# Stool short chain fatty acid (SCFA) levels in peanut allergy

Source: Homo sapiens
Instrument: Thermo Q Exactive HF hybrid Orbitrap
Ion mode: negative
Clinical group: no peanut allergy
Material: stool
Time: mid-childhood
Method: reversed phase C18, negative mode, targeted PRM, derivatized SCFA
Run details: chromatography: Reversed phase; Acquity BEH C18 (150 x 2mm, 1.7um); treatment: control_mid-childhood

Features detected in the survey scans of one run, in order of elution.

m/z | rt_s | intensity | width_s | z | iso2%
179.902 | 631 | 8.0e3 | 10 | - | -
423.182 | 632 | 1.8e4 | 8 | - | -
312.935 | 632 | 6.0e3 | 2 | - | -
383.106 | 632 | 8.5e3 | 5 | - | -
463.138 | 632 | 7.8e3 | 4 | - | -
239.935 | 632 | 7.3e3 | 3 | - | -
387.876 | 632 | 6.6e3 | 3 | - | -
219.949 | 632 | 6.5e3 | 8 | - | -
255.106 | 632 | 6.2e3 | 4 | - | -
279.106 | 632 | 7.8e3 | 6 | - | -
257.175 | 632 | 7.6e3 | 7 | - | -
329.233 | 632 | 6.9e3 | 4 | - | -
395.167 | 632 | 5.9e3 | 5 | - | -
461.122 | 632 | 1.4e4 | 4 | - | -
394.138 | 632 | 8.6e3 | 7 | - | -
305.917 | 632 | 6.7e3 | 5 | - | -
244.985 | 632 | 6.4e3 | 6 | - | -
403.878 | 632 | 6.1e3 | 3 | - | -
201.149 | 632 | 6.0e3 | 3 | - | -
341.195 | 633 | 1.1e4 | 33 | - | -
425.162 | 633 | 7.0e3 | 5 | - | -
292.987 | 633 | 6.0e3 | 4 | - | -
315.154 | 633 | 1.6e4 | 1 | - | -
337.202 | 633 | 6.0e3 | 3 | - | -
259.909 | 633 | 5.9e3 | 4 | - | -
309.856 | 633 | 8.2e3 | 3 | - | -
394.891 | 633 | 6.8e3 | 4 | - | -
439.094 | 634 | 1.3e4 | 4 | - | -
441.126 | 634 | 7.0e3 | 9 | - | -
259.191 | 634 | 6.3e3 | 2 | - | -
398.125 | 634 | 1.9e4 | 3 | - | -
410.170 | 634 | 1.0e4 | 3 | - | -
215.165 | 634 | 9.8e3 | 6 | - | -
413.073 | 634 | 8.0e3 | 3 | - | -
343.185 | 634 | 7.3e3 | 3 | - | -
458.861 | 634 | 7.3e3 | 10 | - | -
181.931 | 634 | 6.7e3 | 14 | - | -
297.244 | 634 | 2.4e4 | 12 | - | -
369.174 | 634 | 1.6e4 | 6 | - | -
453.065 | 634 | 8.3e3 | 3 | - | -
476.080 | 634 | 7.0e3 | 2 | - | -
385.140 | 635 | 7.3e3 | 5 | - | -
315.833 | 635 | 6.7e3 | 7 | - | -
417.111 | 635 | 6.4e3 | 5 | - | -
162.018 | 635 | 7.7e3 | 5 | - | -
297.059 | 635 | 1.6e4 | 3 | - | -
377.273 | 635 | 6.3e3 | 4 | - | -
316.896 | 635 | 6.1e3 | 4 | - | -
337.184 | 636 | 6.4e3 | 9 | - | -
270.088 | 636 | 2.4e4 | 3 | - | -
290.197 | 636 | 1.4e4 | 9 | - | -
313.115 | 636 | 8.5e3 | 1 | - | -
320.870 | 636 | 7.0e3 | 15 | - | -
305.118 | 636 | 1.7e4 | 2 | - | -
174.996 | 636 | 1.6e4 | 13 | - | -
296.187 | 636 | 1.1e4 | 2 | - | -
425.125 | 636 | 7.8e3 | 19 | - | -
219.845 | 636 | 6.3e3 | 2 | - | -
352.912 | 637 | 7.2e3 | 7 | - | -
342.872 | 637 | 6.5e3 | 2 | - | -
410.161 | 637 | 6.1e3 | 2 | - | -
451.130 | 637 | 6.1e3 | 3 | - | -
297.047 | 637 | 1.8e4 | 3 | - | -
321.153 | 637 | 6.7e3 | 12 | - | -
315.057 | 637 | 1.7e4 | 2 | - | -
351.217 | 637 | 1.0e4 | 3 | - | -
199.058 | 637 | 6.5e3 | 2 | - | -
369.905 | 637 | 5.9e3 | 6 | - | -
439.140 | 637 | 5.9e3 | 4 | - | -
219.949 | 638 | 6.5e3 | 7 | - | -
392.869 | 638 | 6.3e3 | 3 | - | -
419.075 | 638 | 1.9e4 | 4 | - | -
329.233 | 638 | 1.3e4 | 5 | - | -
368.078 | 638 | 9.0e3 | 4 | - | -
180.929 | 638 | 8.1e3 | 4 | - | -
287.222 | 638 | 8.1e3 | 3 | - | -
224.882 | 638 | 7.9e3 | 14 | - | -
193.931 | 638 | 6.5e3 | 11 | - | -
235.862 | 638 | 6.4e3 | 2 | - | -
341.059 | 638 | 1.5e4 | 4 | - | -
413.058 | 638 | 8.8e3 | 4 | - | -
257.139 | 638 | 8.5e3 | 19 | - | -
257.175 | 638 | 8.3e3 | 5 | - | -
171.026 | 638 | 8.0e3 | 39 | - | -
377.272 | 638 | 6.6e3 | 4 | - | -
244.985 | 638 | 6.3e3 | 3 | - | -
244.163 | 638 | 6.2e3 | 2 | - | -
394.891 | 638 | 7.1e3 | 13 | - | -
385.938 | 638 | 6.3e3 | 20 | - | -
330.109 | 639 | 1.2e4 | 3 | - | -
439.090 | 639 | 1.2e4 | 2 | - | -
243.956 | 639 | 6.3e3 | 8 | - | -
201.076 | 639 | 6.2e3 | 4 | - | -
234.157 | 639 | 6.2e3 | 3 | - | -
159.101 | 639 | 6.0e3 | 6 | - | -
371.102 | 639 | 1.9e4 | 3 | - | -
409.132 | 639 | 1.3e4 | 2 | - | -
380.994 | 639 | 1.0e4 | 3 | - | -
450.123 | 639 | 7.5e3 | 2 | - | -
247.890 | 639 | 6.3e3 | 5 | - | -
166.013 | 639 | 5.9e3 | 4 | - | -
331.155 | 639 | 5.8e3 | 3 | - | -
259.816 | 639 | 5.8e3 | 7 | - | -
379.119 | 639 | 1.2e4 | 12 | - | -
382.992 | 639 | 7.6e3 | 3 | - | -
178.814 | 639 | 6.6e3 | 5 | - | -
373.100 | 639 | 6.0e3 | 2 | - | -
213.149 | 640 | 1.1e4 | 8 | - | -
263.889 | 640 | 7.4e3 | 8 | - | -
377.158 | 640 | 2.3e4 | 4 | - | -
360.857 | 640 | 7.9e3 | 9 | - | -
345.147 | 640 | 7.3e3 | 3 | - | -
445.145 | 640 | 7.2e3 | 3 | - | -
174.915 | 640 | 9.2e3 | 4 | - | -
437.848 | 640 | 7.2e3 | 8 | - | -
173.117 | 640 | 7.2e3 | 15 | - | -
163.940 | 640 | 5.8e3 | 3 | - | -
288.914 | 641 | 6.8e3 | 1 | - | -
320.870 | 641 | 6.5e3 | 2 | - | -
491.086 | 641 | 6.1e3 | 5 | - | -
266.994 | 641 | 6.3e3 | 7 | - | -
325.901 | 642 | 7.2e3 | 17 | - | -
400.909 | 642 | 7.5e3 | 7 | - | -
179.902 | 642 | 6.8e3 | 5 | - | -
245.102 | 642 | 6.1e3 | 2 | - | -
239.128 | 642 | 5.9e3 | 4 | - | -
357.155 | 643 | 1.9e4 | 4 | - | -
208.072 | 643 | 2.4e4 | 4 | - | -
255.151 | 643 | 1.4e4 | 4 | - | -
154.995 | 643 | 6.8e3 | 3 | - | -
395.130 | 643 | 6.2e3 | 4 | - | -
381.135 | 643 | 2.0e4 | 12 | - | -
388.891 | 643 | 7.8e3 | 39 | - | -
255.087 | 643 | 6.9e3 | 2 | - | -
279.085 | 643 | 6.1e3 | 3 | - | -
312.858 | 643 | 6.0e3 | 3 | - | -
430.860 | 643 | 7.1e3 | 15 | - | -
287.222 | 644 | 1.4e4 | 4 | - | -
180.040 | 644 | 7.2e3 | 16 | - | -
420.906 | 644 | 6.4e3 | 4 | - | -
335.147 | 644 | 1.3e4 | 3 | - | -
363.869 | 644 | 7.7e3 | 20 | - | -
185.117 | 644 | 6.4e3 | 9 | - | -
373.149 | 644 | 6.0e3 | 4 | - | -
422.183 | 644 | 2.4e4 | 2 | - | -
410.170 | 644 | 1.3e4 | 16 | - | -
215.164 | 644 | 1.3e4 | 5 | - | -
279.106 | 644 | 6.9e3 | 12 | - | -
184.895 | 644 | 6.7e3 | 8 | - | -
338.197 | 644 | 8.1e3 | 3 | - | -
299.159 | 645 | 2.3e4 | 4 | - | -
313.115 | 645 | 2.0e4 | 3 | - | -
286.096 | 645 | 1.4e4 | 3 | - | -
477.153 | 645 | 1.2e4 | 13 | - | -
288.093 | 645 | 6.5e3 | 3 | - | -
162.892 | 645 | 6.4e3 | 3 | - | -
459.884 | 645 | 6.2e3 | 8 | - | -
344.178 | 645 | 5.9e3 | 4 | - | -
343.185 | 645 | 9.9e3 | 14 | - | -
174.913 | 646 | 1.4e4 | 6 | - | -
297.061 | 646 | 1.3e4 | 11 | - | -
315.181 | 646 | 1.2e4 | 3 | - | -
345.206 | 646 | 1.1e4 | 3 | - | -
235.861 | 646 | 7.7e3 | 12 | - | -
371.124 | 646 | 6.2e3 | 2 | - | -
399.137 | 646 | 9.0e3 | 21 | - | -
180.929 | 646 | 8.2e3 | 13 | - | -
219.845 | 646 | 7.8e3 | 5 | - | -
449.121 | 646 | 6.6e3 | 2 | - | -
290.903 | 646 | 6.6e3 | 9 | - | -
193.931 | 646 | 5.9e3 | 6 | - | -
228.960 | 646 | 5.9e3 | 5 | - | -
252.883 | 646 | 6.2e3 | 14 | - | -
274.960 | 646 | 5.8e3 | 4 | - | -
315.833 | 647 | 6.7e3 | 8 | - | -
392.869 | 647 | 5.9e3 | 9 | - | -
243.956 | 647 | 5.9e3 | 4 | - | -
428.845 | 647 | 6.0e3 | 2 | - | -
174.996 | 647 | 1.4e4 | 4 | - | -
253.903 | 647 | 8.9e3 | 34 | - | -
277.906 | 647 | 5.9e3 | 7 | - | -
404.843 | 647 | 5.8e3 | 5 | - | -
193.926 | 647 | 6.5e3 | 4 | - | -
314.923 | 647 | 6.3e3 | 5 | - | -
159.101 | 647 | 6.0e3 | 5 | - | -
393.893 | 647 | 5.9e3 | 3 | - | -
439.140 | 648 | 8.7e3 | 14 | - | -
487.233 | 648 | 1.6e4 | 3 | - | -
425.161 | 648 | 1.2e4 | 5 | - | -
430.928 | 648 | 6.4e3 | 9 | - | -
312.836 | 648 | 6.0e3 | 2 | - | -
174.914 | 649 | 1.4e4 | 4 | - | -
325.080 | 649 | 7.3e3 | 11 | - | -
297.116 | 649 | 6.2e3 | 6 | - | -
309.856 | 649 | 6.9e3 | 20 | - | -
162.892 | 649 | 6.5e3 | 4 | - | -
433.186 | 649 | 6.2e3 | 1 | - | -
389.891 | 649 | 5.9e3 | 2 | - | -
244.985 | 649 | 5.9e3 | 7 | - | -
343.079 | 650 | 7.1e3 | 3 | - | -
356.924 | 650 | 7.7e3 | 19 | - | -
458.861 | 650 | 6.2e3 | 2 | - | -
329.160 | 651 | 1.5e4 | 6 | - | -
377.272 | 651 | 6.5e3 | 10 | - | -
254.905 | 651 | 6.3e3 | 2 | - | -
299.063 | 651 | 7.1e3 | 2 | - | -
154.995 | 651 | 6.1e3 | 3 | - | -
369.905 | 651 | 5.9e3 | 4 | - | -
342.146 | 651 | 5.8e3 | 4 | - | -
185.081 | 651 | 7.1e3 | 17 | - | -
305.118 | 651 | 6.7e3 | 2 | - | -
255.121 | 651 | 9.4e3 | 4 | - | -
449.122 | 651 | 6.3e3 | 3 | - | -
313.202 | 652 | 6.0e3 | 3 | - | -
257.175 | 652 | 8.6e3 | 8 | - | -
243.956 | 652 | 5.8e3 | 4 | - | -
351.123 | 652 | 1.1e4 | 2 | - | -
210.064 | 652 | 7.9e3 | 2 | - | -
229.180 | 652 | 7.6e3 | 3 | - | -
324.172 | 652 | 5.8e3 | 4 | - | -
271.191 | 652 | 1.9e4 | 4 | - | -
180.930 | 652 | 6.1e3 | 2 | - | -
422.183 | 653 | 2.1e4 | 3 | - | -
269.139 | 653 | 6.6e3 | 7 | - | -
458.861 | 653 | 6.0e3 | 3 | - | -
301.202 | 654 | 6.2e3 | 2 | - | -
257.139 | 654 | 5.9e3 | 2 | - | -
481.042 | 654 | 6.9e3 | 2 | - | -
322.904 | 654 | 6.0e3 | 2 | - | -
481.145 | 654 | 1.7e4 | 3 | - | -
475.138 | 654 | 7.5e3 | 8 | - | -
180.899 | 654 | 6.2e3 | 5 | - | -
343.139 | 655 | 1.0e4 | 4 | - | -
475.128 | 655 | 7.0e3 | 2 | - | -
333.129 | 655 | 1.1e4 | 4 | - | -
403.129 | 655 | 7.1e3 | 2 | - | -
248.080 | 655 | 6.4e3 | 4 | - | -
266.145 | 656 | 7.3e3 | 3 | - | -
386.172 | 656 | 7.4e3 | 4 | - | -
408.154 | 656 | 8.3e3 | 7 | - | -
219.845 | 656 | 7.0e3 | 8 | - | -
235.861 | 656 | 6.9e3 | 5 | - | -
311.070 | 656 | 5.9e3 | 3 | - | -
297.047 | 657 | 6.5e3 | 2 | - | -
361.063 | 657 | 8.5e3 | 2 | - | -
301.165 | 657 | 6.5e3 | 3 | - | -
355.139 | 658 | 6.7e3 | 2 | - | -
360.174 | 658 | 6.6e3 | 2 | - | -
478.149 | 658 | 6.4e3 | 2 | - | -
210.064 | 658 | 7.0e3 | 5 | - | -
371.124 | 658 | 6.2e3 | 2 | - | -
314.923 | 658 | 5.8e3 | 8 | - | -
265.910 | 658 | 6.1e3 | 11 | - | -
